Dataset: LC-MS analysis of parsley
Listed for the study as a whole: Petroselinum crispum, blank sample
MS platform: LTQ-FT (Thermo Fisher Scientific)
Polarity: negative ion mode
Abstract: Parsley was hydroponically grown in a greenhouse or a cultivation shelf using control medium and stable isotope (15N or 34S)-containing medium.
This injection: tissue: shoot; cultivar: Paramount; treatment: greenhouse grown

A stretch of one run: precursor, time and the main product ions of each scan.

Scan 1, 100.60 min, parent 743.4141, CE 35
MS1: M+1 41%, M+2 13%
#M/Z	Rel. Int. [%]
277.3300	10
279.3247	16
412.2891	57
413.3890	18
507.2718	100
707.1442	24
724.5015	6
725.5981	4

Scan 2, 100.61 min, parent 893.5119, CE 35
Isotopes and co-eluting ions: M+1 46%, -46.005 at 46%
#M/Z	Rel. Int. [%]
257.0013	24
577.7569	21
595.5981	23
607.7876	32
619.3647	26
634.8781	22
638.3550	46
729.4536	59
746.4967	54
747.4568	100
762.5131	22
772.9129	20
805.7998	68
807.5733	38
808.9293	51
817.4450	27
826.1039	41
831.6724	71
846.8483	57
849.4169	46
857.6497	30
858.4333	45
859.3205	31
863.4828	29
874.4441	24
875.5889	68
876.9381	40
877.7972	29

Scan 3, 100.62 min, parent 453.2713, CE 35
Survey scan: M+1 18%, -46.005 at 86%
#M/Z	Rel. Int. [%]
391.4225	11
395.4654	4
407.3140	100
408.4587	3
435.3275	34

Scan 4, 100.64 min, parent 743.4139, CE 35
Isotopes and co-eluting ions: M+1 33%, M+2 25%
#M/Z	Rel. Int. [%]
255.2546	6
277.2954	9
279.2413	14
412.2769	61
413.2272	19
507.3060	100
707.2425	27
724.4632	6
725.4752	5

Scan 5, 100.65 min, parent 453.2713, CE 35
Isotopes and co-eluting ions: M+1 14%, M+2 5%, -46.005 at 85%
#M/Z	Rel. Int. [%]
391.4291	13
407.3203	100
434.7551	4
435.5132	25

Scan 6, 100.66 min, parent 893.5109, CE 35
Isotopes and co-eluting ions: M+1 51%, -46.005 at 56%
#M/Z	Rel. Int. [%]
431.4241	21
501.7097	12
535.5953	14
552.4730	28
565.6708	20
581.0333	15
601.5361	18
634.7443	25
639.3703	19
665.7183	20
747.9680	13
758.4826	14
768.4955	15
777.6120	35
816.7714	13
831.8610	19
832.8764	18
833.8172	17
835.8343	28
837.3259	19
846.0126	17
847.1902	58
849.0447	43
858.9279	27
873.0927	21
874.8824	100
875.7794	97
878.1588	17

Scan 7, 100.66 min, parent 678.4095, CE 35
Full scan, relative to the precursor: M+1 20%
#M/Z	Rel. Int. [%]
215.0788	4
590.5207	4
592.9751	4
603.4910	3
614.1498	7
615.6714	43
616.6689	15
617.8776	5
618.7524	6
619.8383	7
620.7447	4
631.5613	7
632.6440	18
633.6595	55
634.7144	21
636.3630	4
641.5325	10
646.4286	3
658.9434	5
659.5981	100
660.5432	55

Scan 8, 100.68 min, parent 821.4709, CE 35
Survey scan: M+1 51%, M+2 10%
#M/Z	Rel. Int. [%]
249.2513	4
307.1305	3
445.3494	4
677.3033	8
762.7021	4
775.2574	100
802.8744	7
803.6500	6

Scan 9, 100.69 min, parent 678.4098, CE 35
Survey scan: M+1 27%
#M/Z	Rel. Int. [%]
374.2905	4
445.2551	3
459.2870	8
462.3636	5
521.6278	4
559.4524	3
561.4977	4
572.7787	4
588.7346	5
589.7619	7
590.6950	10
591.7441	5
597.6469	7
603.5142	4
606.2446	4
613.9559	8
615.7417	35
616.9158	20
617.7776	7
619.7467	10
631.8530	10
632.6039	12
633.6546	51
634.6357	17
641.6639	22
647.5568	6
659.5164	100
660.6866	38

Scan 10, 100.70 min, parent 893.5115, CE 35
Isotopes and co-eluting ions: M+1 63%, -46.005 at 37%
#M/Z	Rel. Int. [%]
435.3694	26
455.4330	19
492.7770	31
510.0267	26
541.1163	18
571.8216	25
638.7618	18
639.4659	30
645.8494	20
661.7611	33
707.6362	23
725.0096	25
731.8130	27
747.5771	19
808.4738	18
819.8275	71
833.6500	50
834.6680	24
847.5585	75
848.8168	55
849.6778	52
856.8583	39
857.5305	43
872.8406	49
873.8567	48
874.8852	69
875.5390	100
876.3530	26

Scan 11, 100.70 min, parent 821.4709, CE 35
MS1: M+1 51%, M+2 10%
#M/Z	Rel. Int. [%]
678.3794	7
762.6285	4
775.5253	11
776.2659	100
777.9926	4
786.1417	9
786.7424	12
803.8481	10
804.7457	8

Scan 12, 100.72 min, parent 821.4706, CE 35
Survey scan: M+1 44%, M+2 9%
#M/Z	Rel. Int. [%]
249.1777	5
445.3328	4
677.2800	8
775.2166	100
802.8160	6
803.8210	4

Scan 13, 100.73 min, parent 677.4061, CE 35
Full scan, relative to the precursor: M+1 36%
#M/Z	Rel. Int. [%]
479.4533	6
499.6093	5
507.6986	5
533.6060	7
537.5710	7
555.3286	11
561.5838	4
571.4747	8
587.6337	5
589.7234	8
591.5394	17
592.9468	9
603.5969	4
605.5335	7
613.0618	22
615.1306	12
615.8021	37
617.6479	6
630.5616	4
631.2559	28
631.8585	11
632.8514	29
633.7037	70
640.4827	6
641.6724	21
647.7583	7
659.0098	31
659.6738	100

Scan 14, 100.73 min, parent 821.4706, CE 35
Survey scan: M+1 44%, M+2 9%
#M/Z	Rel. Int. [%]
677.4813	4
678.4489	6
761.6525	4
775.6218	14
776.3046	100
777.4995	4
786.4370	20
803.6656	12
804.6650	10

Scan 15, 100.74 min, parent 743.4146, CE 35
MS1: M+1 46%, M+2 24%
#M/Z	Rel. Int. [%]
255.1380	8
277.1913	8
412.3048	20
413.2337	27
414.3004	9
507.3541	100
508.4183	17
707.1870	9
708.2303	9
725.4713	6

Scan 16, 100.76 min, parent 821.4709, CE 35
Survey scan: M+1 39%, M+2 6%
#M/Z	Rel. Int. [%]
249.2752	3
445.2990	6
677.4924	7
775.2410	100
803.0515	10
803.8428	4

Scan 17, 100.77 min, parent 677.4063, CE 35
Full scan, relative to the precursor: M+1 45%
#M/Z	Rel. Int. [%]
339.3476	3
465.5145	5
517.5882	4
533.5659	4
537.0493	4
549.5950	3
552.7877	3
553.7038	4
555.3648	22
573.5818	6
579.8053	4
589.5173	5
593.2416	7
597.4954	6
609.6945	3
613.1592	15
615.6815	48
617.3002	9
619.5336	5
631.2466	47
632.4103	14
633.5662	77
640.7811	7
641.7889	10
649.6138	4
657.9818	4
658.7356	17
659.5556	100

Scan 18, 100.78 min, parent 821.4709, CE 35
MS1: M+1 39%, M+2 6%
#M/Z	Rel. Int. [%]
446.3196	5
677.5663	4
678.2466	9
731.5652	3
759.5393	5
761.3787	9
763.8000	4
764.6916	6
775.7050	31
776.3317	100
777.7228	6
786.1566	10
786.8371	16
803.6467	22
804.5035	8

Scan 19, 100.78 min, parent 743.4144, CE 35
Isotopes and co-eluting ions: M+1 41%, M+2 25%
#M/Z	Rel. Int. [%]
277.2099	8
279.2870	13
412.3424	23
413.2967	25
414.3149	9
507.3287	100
508.3256	20
597.4018	3
707.1913	9
708.3074	7
725.5388	6

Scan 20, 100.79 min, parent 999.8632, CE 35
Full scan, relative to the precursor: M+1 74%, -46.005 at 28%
#M/Z	Rel. Int. [%]
568.9568	6
595.1825	7
621.6634	4
625.6505	9
707.3740	4
941.3531	4
942.1166	7
981.5281	100
982.6147	81

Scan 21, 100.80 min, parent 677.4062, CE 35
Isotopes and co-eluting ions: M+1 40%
#M/Z	Rel. Int. [%]
437.4686	6
449.4450	7
474.5572	4
505.3998	5
537.3473	13
547.3624	5
549.7717	10
554.8965	5
555.5087	14
573.2546	12
590.3664	6
591.7504	5
592.8931	28
597.6671	6
613.0362	44
615.4582	51
617.0043	9
617.8808	11
619.5729	17
631.3513	59
632.6389	27
633.6266	78
641.5323	20
643.4117	6
647.5231	7
649.7333	7
659.1904	67
659.8158	100

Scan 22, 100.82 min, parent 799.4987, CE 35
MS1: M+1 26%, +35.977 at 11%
#M/Z	Rel. Int. [%]
311.2707	8
413.3104	34
431.3094	26
487.3829	66
505.2778	79
639.6158	11
707.3985	52
708.0558	3
725.5436	100
739.5250	4
753.4954	4
755.5175	9
771.5047	3
781.1601	4
781.8341	4

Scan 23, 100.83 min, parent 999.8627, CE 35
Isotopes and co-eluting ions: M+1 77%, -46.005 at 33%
#M/Z	Rel. Int. [%]
377.3310	4
645.1673	5
668.2225	3
701.1290	3
729.4399	4
853.3395	3
854.0194	4
922.5182	10
937.7788	5
945.9929	9
955.3739	6
981.4753	100
982.4261	75
987.7617	8

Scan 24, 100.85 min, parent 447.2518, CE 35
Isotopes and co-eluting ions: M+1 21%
#M/Z	Rel. Int. [%]
279.2256	100

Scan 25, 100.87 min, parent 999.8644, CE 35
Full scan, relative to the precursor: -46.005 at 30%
#M/Z	Rel. Int. [%]
357.7370	3
549.3627	12
579.2810	14
669.3215	4
697.6069	4
727.9771	7
805.5239	8
880.8800	14
922.3385	39
938.0358	5
939.7335	4
956.1190	10
981.5295	74
982.6194	100

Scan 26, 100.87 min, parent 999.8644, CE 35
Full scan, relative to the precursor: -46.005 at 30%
#M/Z	Rel. Int. [%]
511.1012	4
670.6649	7
713.1691	3
714.9355	4
796.7041	7
831.6597	7
913.2769	7
939.1362	5
960.1440	8
978.0684	11
982.6023	100
983.6624	49
984.9424	9

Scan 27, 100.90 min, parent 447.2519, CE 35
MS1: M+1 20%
#M/Z	Rel. Int. [%]
279.2561	100

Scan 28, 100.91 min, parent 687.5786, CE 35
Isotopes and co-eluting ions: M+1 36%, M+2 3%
#M/Z	Rel. Int. [%]
586.2717	6
601.7610	4
627.0695	6
628.5850	3
641.6528	17
642.6191	100
652.6276	7
656.2419	3
670.4880	10
671.6752	9
672.4736	7

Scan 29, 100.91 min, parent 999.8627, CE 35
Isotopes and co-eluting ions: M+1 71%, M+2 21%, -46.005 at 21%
#M/Z	Rel. Int. [%]
424.3573	23
484.5558	23
669.0957	6
670.0084	20
720.1716	19
743.6483	15
747.6138	6
763.6208	5
797.4099	12
891.6854	15
920.6554	17
938.6681	5
940.4974	16
964.3640	13
980.8818	7
982.5670	100
983.6790	60

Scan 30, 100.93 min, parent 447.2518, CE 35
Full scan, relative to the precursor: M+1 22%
#M/Z	Rel. Int. [%]
279.2575	100
